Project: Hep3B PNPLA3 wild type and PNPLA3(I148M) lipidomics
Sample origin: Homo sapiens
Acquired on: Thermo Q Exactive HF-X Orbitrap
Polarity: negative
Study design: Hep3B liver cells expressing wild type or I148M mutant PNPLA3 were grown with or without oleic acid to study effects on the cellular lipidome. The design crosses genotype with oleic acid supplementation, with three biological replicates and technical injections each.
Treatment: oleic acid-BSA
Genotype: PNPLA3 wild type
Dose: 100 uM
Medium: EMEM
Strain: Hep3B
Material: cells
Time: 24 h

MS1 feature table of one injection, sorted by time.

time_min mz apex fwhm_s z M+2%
10.01 848.468 5.3e4 5 - -
10.01 233.930 4.5e4 14 - -
10.01 842.633 4.3e4 8 - -
10.03 830.495 4.3e5 9 1 -
10.03 863.563 1.3e5 11 - -
10.03 868.533 1.2e5 15 - -
10.03 529.390 1.0e5 7 - -
10.03 1538.042 7.6e4 9 - -
10.03 960.455 6.7e4 5 - -
10.03 808.932 5.4e4 5 - -
10.05 785.537 3.0e5 8 1 -
10.05 781.484 5.6e4 14 - -
10.05 215.128 5.3e4 13 - -
10.05 810.475 5.2e4 6 - -
10.06 769.503 3.9e5 7 1 -
10.06 740.524 8.7e4 14 1 -
10.06 664.419 5.1e4 9 - -
10.07 862.560 2.2e5 13 - -
10.07 1588.057 1.1e5 8 1 -
10.07 239.092 7.1e4 18 - -
10.07 780.519 5.3e4 10 - -
10.07 398.372 4.9e4 7 - -
10.09 759.562 3.3e5 12 1 -
10.09 1136.655 2.9e5 9 1 32
10.09 960.520 2.0e5 12 1 -
10.09 878.577 9.0e4 16 - -
10.09 1848.211 8.9e4 6 1 64
10.09 1109.696 7.0e4 9 - -
10.09 926.592 6.8e4 8 - -
10.09 817.687 6.5e4 9 - -
10.10 1022.662 4.2e5 8 1 22
10.10 954.502 1.6e5 6 1 -
10.10 1204.641 8.0e4 9 - -
10.10 1028.507 6.7e4 11 - -
10.10 749.602 6.0e4 20 - -
10.10 1058.640 5.7e4 10 - -
10.12 1604.089 1.1e5 12 1 52
10.12 206.136 5.5e4 11 - -
10.12 206.141 5.5e4 11 - -
10.12 280.983 5.2e4 20 - -
10.13 766.529 9.5e4 16 - -
10.13 1022.491 7.8e4 10 - -
10.13 383.353 6.5e4 34 - -
10.15 721.503 4.1e5 10 - -
10.15 1630.102 7.5e4 6 - -
10.15 242.176 4.8e4 5 - -
10.16 788.516 5.6e4 7 - -
10.16 980.519 5.4e4 6 - -
10.16 229.144 4.4e4 7 - -
10.18 871.534 2.5e5 9 1 -
10.18 895.534 1.8e5 7 1 -
10.18 986.535 9.3e4 11 - -
10.18 724.493 6.5e4 6 - -
10.18 813.491 5.8e4 18 - -
10.18 764.606 5.4e4 5 - -
10.18 243.160 5.0e4 5 - -
10.19 791.544 1.3e5 15 - -
10.19 1516.035 1.2e5 8 1 -
10.19 866.449 1.2e5 6 - -
10.19 248.953 6.5e4 12 - -
10.21 918.548 3.9e5 11 1 17
10.21 302.832 6.7e4 6 - -
10.21 281.249 5.7e4 8 - -
10.22 872.467 1.7e5 8 - -
10.22 1543.054 1.3e5 12 1 -
10.22 730.699 8.3e4 5 - -
10.24 736.862 7.6e4 8 - -
10.25 1500.006 1.3e5 7 1 -
10.27 674.476 1.5e5 19 - -
10.27 816.654 1.4e5 13 - -
10.27 236.105 1.1e5 8 - -
10.28 1542.052 1.6e5 11 - -
10.28 644.465 6.6e4 7 - -
10.30 876.497 1.3e5 7 - -
10.30 786.537 1.3e5 7 - -
10.30 1568.073 1.1e5 5 1 -
10.31 898.483 3.5e5 9 1 -
10.31 892.465 2.5e5 8 1 -
10.31 815.651 2.5e5 15 - -
10.31 708.518 1.2e5 8 - -
10.31 960.454 1.1e5 7 - -
10.31 1195.731 9.4e4 3 - -
10.33 815.507 2.4e5 8 1 -
10.33 762.123 1.8e5 6 - -
10.33 1512.035 1.7e5 5 1 -
10.33 467.447 1.7e5 16 - -
10.33 702.507 1.1e5 15 - -
10.33 1480.040 6.6e4 7 - -
10.34 768.681 1.5e5 8 - -
10.34 756.408 1.2e5 9 - -
10.34 1559.029 9.0e4 5 - -
10.36 1537.048 3.9e5 9 1 49
10.36 544.450 1.5e5 8 - -
10.36 453.431 1.3e5 26 - -
10.36 239.092 9.8e4 10 - -
10.37 732.626 3.2e5 12 - -
10.37 571.469 2.7e5 6 1 -
10.39 1094.684 2.3e5 11 1 -
10.39 508.473 2.0e5 8 - -
10.39 951.523 1.5e5 3 - -
10.39 1283.014 1.1e5 5 - -
10.40 735.582 2.7e5 21 - -
10.40 823.624 1.9e5 12 - -
10.40 760.559 1.9e5 8 1 -
10.40 857.495 1.5e5 7 - -
10.42 711.653 4.0e5 15 1 -
10.42 847.535 3.7e5 6 - -
10.42 727.600 2.5e5 14 1 -
10.42 244.985 1.6e5 21 - -
10.43 293.176 4.0e5 66 - -
10.43 1458.149 3.8e5 8 1 58
10.43 773.135 3.2e5 6 1 -
10.43 904.496 1.6e5 8 - -
10.43 439.415 1.5e5 53 - -
10.43 977.495 1.3e5 6 - -
10.43 212.910 1.3e5 14 - -
10.43 971.479 1.2e5 5 - -
10.43 701.497 1.1e5 8 - -
10.44 1660.087 1.6e5 5 - -
10.44 271.016 1.4e5 10 - -
10.44 455.410 1.3e5 24 - -
10.44 1555.091 1.1e5 4 - -
10.46 226.978 3.6e5 8 - -
10.46 701.584 3.5e5 25 - -
10.46 222.878 2.0e5 8 - -
10.46 816.604 1.4e5 5 - -
10.46 220.877 1.2e5 12 - -
10.47 903.492 4.3e5 11 - -
10.47 1570.054 2.6e5 8 1 -
10.47 859.586 2.0e5 15 - -
10.47 744.597 1.9e5 11 - -
10.49 773.159 3.4e5 3 - -
10.49 1474.142 1.5e5 7 1 -
10.49 302.832 1.5e5 13 - -
10.50 768.294 2.7e5 8 - -
10.50 780.856 2.3e5 10 - -
10.50 873.459 2.2e5 7 - -
10.50 878.578 1.5e5 7 - -
10.52 1544.087 1.9e5 4 1 -
10.52 743.594 1.7e5 25 - -
10.52 1515.081 9.0e4 10 - -
10.55 747.927 3.4e5 9 - -
10.55 861.545 2.1e5 13 - -
10.55 302.829 1.3e5 10 - -
10.56 741.647 3.6e5 7 - -
10.56 742.633 1.9e5 25 - -
10.56 754.576 1.4e5 8 - -
10.58 748.632 4.1e5 7 - -
10.58 1518.119 3.8e5 9 1 39
10.58 214.399 3.5e5 19 - -
10.58 737.537 3.0e5 9 1 -
10.58 688.496 1.5e5 7 - -
10.59 747.965 1.7e5 4 - -
10.59 1504.116 1.1e5 5 - -
10.59 1512.092 8.7e4 6 - -
10.61 831.528 2.5e5 10 - -
10.61 764.556 1.9e5 11 1 -
10.61 580.468 1.0e5 6 - -
10.61 730.657 9.5e4 11 - -
10.62 835.532 1.5e5 5 - -
10.64 534.489 2.8e5 11 1 -
10.64 294.179 7.4e4 6 - -
10.65 570.465 1.1e5 4 - -
10.65 1025.252 9.1e4 5 - -
10.68 481.332 2.2e5 11 1 -
10.68 820.570 1.6e5 8 1 -
10.68 795.588 1.3e5 7 - -
10.68 811.582 9.5e4 8 - -
10.68 527.338 7.6e4 7 - -
10.69 918.548 4.0e5 8 1 -
10.69 1553.126 2.9e5 9 1 49
10.69 597.485 1.5e5 6 - -
10.69 779.641 1.4e5 6 - -
10.69 236.105 1.0e5 4 - -
10.69 210.884 7.9e4 4 - -
10.71 473.282 2.7e5 14 - -
10.71 815.651 2.7e5 11 1 -
10.71 732.625 1.8e5 10 - -
10.71 823.548 1.6e5 9 - -
10.71 702.587 1.2e5 7 - -
10.71 297.162 1.1e5 14 - -
10.71 977.766 1.0e5 4 - -
10.71 295.228 5.0e4 7 - -
10.72 849.566 3.1e5 6 - -
10.72 686.480 1.6e5 18 - -
10.72 467.447 1.6e5 12 - -
10.72 264.934 1.5e5 8 - -
10.72 873.553 1.3e5 8 - -
10.72 519.347 1.0e5 6 - -
10.72 803.558 8.6e4 8 - -
10.72 489.356 6.0e4 4 - -
10.74 914.577 2.2e5 6 - -
10.74 1556.088 1.9e5 10 1 -
10.74 433.330 1.8e5 5 - -
10.74 479.352 1.7e5 8 - -
10.74 553.338 1.6e5 6 - -
10.74 472.348 9.4e4 3 - -
10.74 232.986 7.9e4 6 - -
10.74 269.131 7.0e4 4 - -
10.75 505.350 4.1e5 8 1 -
10.75 473.344 3.3e5 6 - -
10.75 475.360 3.1e5 6 1 -
10.75 1453.094 2.7e5 8 1 48
10.75 795.517 2.6e5 4 - -
10.75 455.410 1.9e5 10 - -
10.75 297.153 1.9e5 9 - -
10.75 242.176 1.6e5 10 - -
10.75 483.442 1.6e5 9 - -
10.75 206.972 1.4e5 9 - -
10.75 329.233 1.4e5 9 - -
10.75 721.586 1.2e5 7 - -
10.75 421.226 7.6e4 6 - -
10.77 562.229 4.0e5 6 - -
10.77 819.521 3.8e5 15 1 -
10.77 732.497 3.7e5 7 - -
10.77 557.228 3.3e5 6 - -
10.77 325.184 3.3e5 8 - -
10.77 806.538 2.9e5 8 1 -
10.77 700.492 2.5e5 7 1 -
10.77 511.326 2.4e5 4 - -
10.77 439.416 1.9e5 9 - -
10.77 411.384 1.7e5 6 - -
10.77 745.505 1.6e5 7 - -
10.77 485.273 1.6e5 4 - -
10.77 709.482 1.5e5 6 - -
10.77 397.369 1.5e5 7 - -
10.77 1489.170 1.4e5 6 - -
10.77 530.353 1.1e5 4 - -
10.77 230.955 1.1e5 7 - -
10.77 504.355 1.1e5 7 - -
10.77 313.238 1.1e5 14 - -
10.77 315.254 1.0e5 9 - -
10.77 256.955 9.2e4 8 - -
10.77 868.573 8.7e4 5 - -
10.78 722.616 4.0e5 6 1 -
10.78 1456.058 3.8e5 7 1 45
10.78 659.466 3.4e5 17 - -
10.78 531.350 3.0e5 6 1 -
10.78 559.227 2.7e5 5 - -
10.78 822.530 1.9e5 10 - -
10.78 339.200 1.8e5 10 - -
10.78 750.142 1.4e5 4 - -
10.78 692.515 1.4e5 8 - -
10.78 265.148 1.2e5 6 - -
10.78 763.119 1.2e5 7 - -
10.78 242.943 9.9e4 11 - -
10.78 699.615 8.3e4 7 - -
10.78 311.223 7.7e4 7 - -
10.80 249.963 3.5e5 10 - -
10.80 734.535 2.8e5 5 - -
10.80 781.631 2.6e5 11 - -
10.80 762.882 2.6e5 8 - -
10.80 830.600 2.5e5 4 - -
10.80 762.109 2.4e5 4 3 -
10.80 425.400 1.5e5 32 - -
10.80 764.472 1.3e5 5 - -
10.80 1501.150 1.0e5 6 - -
10.80 302.833 1.0e5 8 - -
10.81 859.534 4.3e5 10 1 -
10.81 719.586 3.1e5 13 - -
10.81 768.681 2.8e5 10 - -
10.81 1462.071 2.8e5 3 1 -
10.81 756.409 2.8e5 9 - -
10.81 720.590 2.4e5 10 - -
10.81 944.563 2.2e5 12 1 -
10.81 1447.121 2.0e5 3 1 -
10.81 748.608 1.9e5 6 - -
10.81 1465.076 1.9e5 8 1 -
10.81 1582.103 1.8e5 7 1 -
10.81 735.582 1.7e5 11 - -
10.81 1568.067 1.6e5 5 - -
10.81 757.399 1.4e5 6 - -
10.81 750.897 1.1e5 8 - -
10.83 898.482 2.7e5 5 - -
10.84 648.482 3.5e5 5 - -
10.84 799.610 3.2e5 6 - -
10.84 762.574 2.5e5 7 - -
10.84 1594.083 2.0e5 7 1 -
10.86 892.465 2.9e5 8 1 -
10.86 248.973 1.7e5 28 - -
10.89 839.564 2.6e5 7 - -
10.89 750.609 2.2e5 12 - -
10.89 754.541 1.9e5 8 - -
10.89 1492.092 1.7e5 8 - -
10.89 880.487 1.2e5 12 - -
10.90 713.560 3.1e5 10 1 -
10.90 762.908 1.9e5 3 - -
10.90 1505.125 1.7e5 10 - -
10.90 767.520 1.6e5 11 - -
10.92 838.560 3.0e5 10 - -
10.92 1479.113 1.5e5 6 1 -
10.93 912.566 3.5e5 11 - -
10.93 841.570 1.9e5 6 - -
10.93 912.521 1.7e5 15 - -
10.93 711.653 1.4e5 8 - -
10.94 918.482 2.9e5 8 - -
10.94 660.469 1.9e5 16 - -
10.94 783.101 1.8e5 7 - -
10.94 1588.055 1.6e5 5 - -
10.96 782.112 3.6e5 5 - -
10.96 795.014 3.5e5 6 - -
10.96 907.507 1.8e5 5 - -
10.96 796.032 1.6e5 7 - -
10.97 720.498 3.6e5 8 - -
10.97 1590.064 1.4e5 5 - -
11.00 770.280 4.3e5 14 - -
11.00 1570.082 4.2e5 6 1 55
11.00 771.269 2.0e5 15 - -
11.02 776.677 3.6e5 14 - -
11.02 685.482 3.3e5 13 - -
11.02 722.535 2.7e5 10 - -
11.03 873.550 2.1e5 12 - -
11.06 793.534 3.2e5 19 - -
11.06 206.645 1.6e5 3 - -
11.06 206.640 1.2e5 7 - -
11.08 746.514 2.6e5 8 1 -
11.08 777.941 2.3e5 10 - -
11.08 249.978 2.2e5 11 - -
11.08 783.905 2.2e5 17 - -
11.08 768.548 2.0e5 4 - -
11.08 1576.077 1.9e5 11 1 -
11.08 833.529 1.7e5 10 - -
11.09 906.502 3.8e5 16 - -
11.09 1608.119 3.1e5 8 - -
11.09 1420.037 2.5e5 13 1 -
11.09 802.971 1.9e5 5 - -
11.10 776.437 3.8e5 17 - -
11.10 1587.130 2.2e5 10 - -
11.10 758.534 1.8e5 10 - -
11.10 756.479 1.5e5 6 - -
11.12 782.887 4.3e5 17 - -
11.12 761.579 1.9e5 10 - -
11.12 1634.138 1.9e5 7 - -
11.12 453.431 1.3e5 10 - -
11.13 214.395 3.6e5 12 - -
11.13 937.583 2.3e5 4 - -
11.13 784.511 1.8e5 15 - -
11.15 1562.125 3.2e5 18 - -
11.18 1446.052 2.3e5 12 1 -
11.19 1566.073 3.7e5 7 1 69
11.19 929.539 2.5e5 6 - -
11.19 711.497 2.3e5 11 - -
11.19 856.512 1.7e5 4 - -
11.21 689.560 3.9e5 9 - -
11.21 1592.088 3.8e5 9 1 95
11.22 1619.105 2.8e5 19 1 -
11.22 200.640 1.8e5 30 - -
11.24 1601.061 3.1e5 13 1 -
11.24 522.490 2.7e5 7 - -
11.24 868.464 2.0e5 5 - -
11.25 1454.022 2.9e5 6 1 -
11.25 1574.039 2.5e5 6 - -
11.25 732.692 2.3e5 6 - -
11.25 248.960 2.3e5 12 - -
11.25 744.395 2.1e5 7 - -
11.25 744.546 1.7e5 16 - -
11.31 1625.064 4.0e5 5 1 49
11.31 821.533 3.0e5 4 - -
11.31 200.645 1.7e5 21 - -
11.32 899.566 3.0e5 8 - -
11.34 221.387 4.0e5 7 - -
11.34 1617.095 3.3e5 6 1 -
11.34 221.394 3.1e5 5 - -
11.34 731.622 2.8e5 18 - -
11.34 302.832 2.7e5 15 - -
11.35 1526.041 3.1e5 10 1 -
11.35 221.638 2.9e5 5 - -
11.35 765.908 2.8e5 7 - -
11.35 1572.096 2.6e5 10 - -
11.35 302.827 2.4e5 14 - -
11.35 701.584 2.1e5 22 - -
11.35 795.974 2.0e5 28 - -
11.37 765.921 3.6e5 7 - -
11.37 759.390 3.5e5 9 - -
11.37 771.739 3.2e5 9 - -
11.37 894.298 3.1e5 5 - -
11.37 848.544 2.6e5 17 - -
11.37 878.511 2.6e5 12 - -
11.37 1552.045 2.6e5 6 1 -
11.38 325.184 3.8e5 13 - -
11.38 762.597 3.7e5 10 - -
11.38 764.652 3.0e5 9 - -
11.38 339.200 1.7e5 7 - -
11.39 1669.129 2.3e5 3 - -
11.39 214.135 1.6e5 5 - -
11.41 214.393 3.9e5 10 - -
11.41 1506.072 2.7e5 10 - -
11.42 299.919 2.6e5 6 - -
11.42 1557.075 2.4e5 6 - -
11.42 710.650 2.2e5 24 - -
11.44 1534.100 1.6e5 14 - -
11.45 815.506 4.3e5 11 1 -
11.45 1586.136 2.9e5 6 1 -
11.45 1612.147 1.8e5 7 1 -
11.45 249.978 1.6e5 6 - -
11.45 834.570 1.1e5 10 - -
11.47 858.527 4.1e5 6 1 -
11.47 769.560 3.3e5 10 - -
11.47 1473.071 1.8e5 17 1 -
11.47 1574.113 1.4e5 4 - -
